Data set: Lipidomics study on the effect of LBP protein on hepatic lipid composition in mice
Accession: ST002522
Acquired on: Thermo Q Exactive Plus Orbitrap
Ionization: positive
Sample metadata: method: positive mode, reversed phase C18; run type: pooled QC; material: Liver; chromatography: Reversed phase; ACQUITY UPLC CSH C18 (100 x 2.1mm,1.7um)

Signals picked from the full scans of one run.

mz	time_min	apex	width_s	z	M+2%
1289.1258	12.30	2.8e6	5	1	-
715.6063	12.30	9.3e5	9	-	-
733.7170	12.32	1.1e7	6	1	17
1314.1991	12.32	9.0e6	5	1	41
1292.2165	12.32	8.0e6	5	1	48
691.6742	12.32	7.1e6	6	1	-
690.6498	12.32	6.5e6	6	-	-
684.5691	12.32	4.9e6	7	1	-
824.6147	12.32	3.6e6	6	1	24
719.7009	12.32	3.5e6	7	1	-
704.6651	12.32	2.5e6	7	1	-
691.6056	12.32	2.2e6	19	-	-
610.5910	12.32	2.1e6	6	1	-
605.6053	12.32	1.7e6	9	-	-
808.6194	12.32	1.6e6	5	-	-
676.5867	12.32	1.4e6	12	-	-
762.5943	12.32	1.2e6	24	-	-
1191.7783	12.32	1.1e6	34	-	-
1209.8087	12.32	1.0e6	35	-	-
766.6536	12.34	1.4e7	7	1	14
806.6461	12.34	1.2e7	7	1	12
688.5855	12.34	7.3e6	8	1	-
876.6823	12.34	2.0e6	12	1	50
804.6960	12.34	1.9e6	5	-	-
1452.2518	12.34	1.8e6	5	1	-
822.6200	12.34	9.3e5	7	-	-
794.6056	12.34	8.6e5	7	1	-
1288.1844	12.36	2.5e6	6	1	-
1266.2022	12.36	1.7e6	5	1	38
693.5398	12.36	1.2e6	8	-	-
642.5794	12.38	1.4e7	6	1	11
721.7166	12.38	4.1e6	6	1	-
707.7015	12.38	3.2e6	6	1	-
664.6320	12.38	1.5e6	7	-	-
665.6564	12.38	1.2e6	8	-	-
693.6823	12.38	9.9e5	9	1	-
1263.1775	12.38	9.8e5	7	-	-
598.5587	12.38	9.4e5	5	-	-
1264.1154	12.38	8.7e5	6	-	-
668.6536	12.40	8.8e6	6	1	11
